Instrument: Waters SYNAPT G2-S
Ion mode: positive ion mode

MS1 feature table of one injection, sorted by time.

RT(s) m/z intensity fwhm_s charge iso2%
645 848.541 1.5e3 17 - -
665 759.526 1.4e3 38 - -
683 778.609 1.6e3 25 - -
686 744.499 1.3e3 29 - -
691 805.537 1.4e3 29 - -
691 701.480 1.4e3 42 - -
691 731.589 1.2e3 49 - -
691 715.543 1.0e3 17 - -
695 599.500 1.6e3 61 - -
695 705.535 1.5e3 16 - -
695 750.609 1.4e3 34 - -
698 633.424 1.5e3 41 - -
698 737.504 1.3e3 20 - -
698 823.598 1.3e3 34 - -
703 734.641 1.6e3 16 - -
703 803.569 1.5e3 37 - -
703 365.136 1.4e3 34 - -
703 777.575 1.4e3 25 - -
703 738.502 1.3e3 29 - -
703 724.497 1.1e3 34 - -
707 697.577 1.6e3 37 - -
707 814.691 1.5e3 22 - -
707 798.645 1.5e3 53 - -
707 663.565 1.4e3 20 - -
707 707.584 1.3e3 29 - -
711 724.600 1.6e3 53 - -
715 707.575 1.4e3 37 - -
715 743.584 1.4e3 37 - -
715 741.493 1.4e3 83 - -
715 792.654 1.1e3 37 - -
715 802.632 1.1e3 22 - -
720 789.530 1.3e3 58 - -
720 735.547 1.1e3 25 - -
723 778.526 1.6e3 58 - -
723 721.594 1.5e3 44 - -
723 789.511 1.1e3 25 - -
727 767.515 1.6e3 66 - -
727 726.491 1.5e3 24 - -
727 808.668 1.3e3 32 - -
732 689.470 1.3e3 41 - -
732 775.595 1.3e3 34 - -
732 811.652 1.1e3 37 - -
732 839.637 1.1e3 49 - -
735 793.638 1.6e3 66 - -
735 740.513 1.6e3 34 - -
735 783.621 1.5e3 24 - -
735 839.587 1.4e3 34 - -
735 137.108 1.2e3 102 - -
735 810.673 1.1e3 22 - -
735 273.093 1.1e3 70 - -
735 335.125 1.1e3 32 - -
740 750.645 1.3e3 32 - -
744 691.563 1.5e3 34 - -
744 787.618 1.4e3 32 - -
744 812.546 1.3e3 29 - -
744 762.621 1.1e3 20 - -
744 830.554 9.5e2 37 - -
749 740.606 1.6e3 34 - -
749 766.651 1.5e3 32 - -
749 810.657 1.4e3 51 - -
749 829.579 1.2e3 54 - -
752 751.558 1.5e3 70 - -
752 718.528 1.5e3 29 - -
752 730.574 1.5e3 51 - -
752 735.528 1.5e3 24 - -
752 724.583 1.3e3 54 - -
756 791.545 1.6e3 37 - -
756 712.548 1.5e3 34 - -
756 738.607 1.4e3 49 - -
756 111.092 1.2e3 41 - -
761 138.103 1.4e3 111 - -
761 236.168 1.4e3 87 - -
761 136.022 1.4e3 119 - -
761 823.669 1.2e3 41 - -
764 731.606 1.6e3 66 - -
764 767.638 1.5e3 29 - -
764 799.641 1.5e3 46 - -
764 812.620 1.4e3 29 - -
764 707.537 1.4e3 37 - -
764 782.535 1.3e3 24 - -
764 802.570 1.3e3 32 - -
764 775.622 1.3e3 79 - -
764 356.191 1.1e3 49 - -
769 752.509 1.5e3 29 - -
769 725.590 1.5e3 20 - -
769 783.534 1.4e3 37 - -
769 836.212 1.2e3 29 - -
769 794.639 1.1e3 58 - -
769 790.662 1.1e3 32 - -
773 769.579 1.5e3 37 - -
773 840.566 1.5e3 25 - -
773 682.569 1.2e3 53 - -
773 295.226 1.1e3 20 - -
778 835.222 1.6e3 34 - -
778 784.655 1.6e3 41 - -
778 675.566 1.5e3 24 - -
778 577.516 1.5e3 58 - -
778 806.643 1.4e3 41 - -
778 807.646 1.2e3 41 - -
781 778.542 1.4e3 49 - -
785 766.509 1.5e3 20 - -
785 834.221 1.3e3 29 - -
785 739.606 1.3e3 37 - -
785 663.566 1.1e3 25 - -
785 103.076 1.1e3 37 - -
790 776.514 1.5e3 46 - -
793 765.645 1.4e3 41 - -
793 777.546 1.3e3 29 - -
793 728.605 1.3e3 53 - -
793 109.076 1.1e3 25 - -
798 799.548 1.5e3 32 - -
814 154.990 1.6e3 32 - -
814 123.968 1.5e3 17 - -
814 132.004 1.3e3 17 - -
819 200.856 1.2e3 25 - -
819 240.886 9.7e2 41 - -
819 116.962 8.9e2 25 - -
819 209.981 5.5e2 28 - -
822 214.889 1.3e3 17 - -
822 239.889 1.2e3 29 - -
822 273.857 1.0e3 28 - -
822 211.894 8.3e2 21 - -
822 145.035 7.3e2 41 - -
822 258.957 5.2e2 17 - -
827 135.927 1.6e3 12 - -
827 189.936 6.5e2 28 - -
827 244.865 5.1e2 33 - -
831 158.003 8.8e2 41 - -
835 143.040 4.8e2 24 - -
835 184.969 3.7e2 40 - -
835 165.911 3.3e2 20 - -
835 254.867 3.3e2 20 - -
839 373.814 8.1e2 56 - -
839 258.855 5.8e2 20 - -
839 337.827 4.3e2 51 - -
839 193.946 2.7e2 20 - -
842 217.860 1.5e3 45 - -
842 335.829 8.6e2 51 - -
842 173.870 7.0e2 48 - -
842 257.853 5.9e2 45 - -
842 128.972 5.8e2 23 - -
842 307.864 5.8e2 25 - -
842 122.969 4.6e2 23 - -
842 408.791 3.4e2 28 - -
842 413.798 2.5e2 32 - -
847 262.858 9.4e2 56 - -
847 188.937 8.2e2 40 - -
847 363.790 4.5e2 36 - -
847 280.982 4.3e2 36 - -
847 297.836 4.0e2 60 - -
847 235.869 3.8e2 32 - -
847 280.871 3.8e2 56 - -
847 187.923 3.4e2 36 - -
847 412.799 3.4e2 36 - -
847 201.865 3.3e2 40 - -
847 249.889 3.3e2 35 - -
847 199.943 3.2e2 40 - -
847 228.910 3.1e2 36 - -
847 291.858 2.7e2 35 - -
847 216.933 2.7e2 33 - -
851 347.817 6.6e2 40 - -
851 218.871 4.8e2 40 - -
851 220.931 4.3e2 25 - -
851 329.845 4.0e2 35 - -
851 267.951 3.3e2 45 - -
851 196.887 3.3e2 48 - -
851 263.862 3.1e2 28 - -
851 274.863 2.1e2 32 - -
855 159.958 8.5e2 43 - -
855 191.931 6.1e2 45 - -
855 411.754 4.2e2 25 - -
855 145.930 4.2e2 43 - -
855 338.828 3.1e2 25 - -
855 262.901 2.8e2 35 - -
855 116.951 2.1e2 25 - -
859 270.912 7.8e2 48 - -
859 210.939 4.6e2 48 - -
859 412.761 4.1e2 60 - -
859 261.853 4.1e2 25 - -
859 280.095 4.0e2 32 - -
859 258.852 3.5e2 23 - -
859 333.830 2.8e2 36 - -
859 178.908 2.3e2 25 - -
859 311.835 2.2e2 25 - -
864 214.895 4.0e2 32 - -
864 143.041 3.9e2 16 - -
864 323.833 3.3e2 56 - -
864 318.860 2.5e2 32 - -
864 131.969 2.4e2 36 - -
864 127.957 2.2e2 32 - -
867 275.889 8.9e2 65 - -
867 248.901 4.9e2 48 - -
867 282.223 3.5e2 32 - -
867 119.089 2.9e2 48 - -
870 330.824 4.1e2 33 - -
870 207.932 3.2e2 36 - -
875 445.802 2.5e2 28 - -
